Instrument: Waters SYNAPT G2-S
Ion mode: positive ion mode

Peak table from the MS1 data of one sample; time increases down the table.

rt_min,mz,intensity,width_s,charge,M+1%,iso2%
10.45,231.256,2.3e2,26,-,-,-
10.45,269.192,1.9e2,20,-,-,-
10.45,378.307,1.8e2,31,-,-,-
10.45,453.218,1.7e2,13,-,-,-
10.45,371.334,1.5e2,13,-,-,-
10.49,732.155,2.5e2,26,-,-,-
10.49,198.878,2.1e2,26,-,-,-
10.49,179.038,1.9e2,27,-,-,-
10.54,341.027,2.8e2,9,-,-,-
10.57,343.304,2.8e2,13,-,-,-
10.57,388.397,2.3e2,17,-,-,-
10.60,766.544,3.1e2,31,-,-,-
10.60,409.288,3.0e2,24,-,-,-
10.60,240.240,2.1e2,17,-,-,-
10.63,89.060,3.0e2,14,-,-,-
10.63,268.266,2.4e2,27,-,-,-
10.63,224.131,1.5e2,15,-,-,-
10.66,452.777,2.4e2,19,-,-,-
10.66,104.109,2.0e2,14,-,-,-
10.75,716.446,3.0e2,19,-,-,-
10.75,316.289,2.6e2,64,-,-,-
10.75,551.639,2.5e2,14,-,-,-
10.75,606.886,2.1e2,12,-,-,-
10.75,316.842,2.1e2,23,-,-,-
10.78,347.321,3.1e2,39,-,-,-
10.78,125.084,2.8e2,19,-,-,-
10.78,178.125,2.6e2,45,-,-,-
10.78,817.680,1.7e2,12,-,-,-
10.78,721.519,1.7e2,21,-,-,-
10.78,70.065,1.7e2,21,-,-,-
10.80,608.396,2.9e2,81,-,-,-
10.80,388.260,2.0e2,58,-,-,-
10.80,376.362,1.7e2,25,-,-,-
10.84,911.270,2.7e2,16,-,-,-
10.84,509.814,2.7e2,16,2,81,-
10.84,224.133,2.3e2,17,-,-,-
10.87,98.976,3.0e2,99,-,-,-
10.87,332.816,2.6e2,25,-,-,-
10.87,803.672,1.9e2,14,-,-,-
10.87,373.321,1.7e2,16,-,-,-
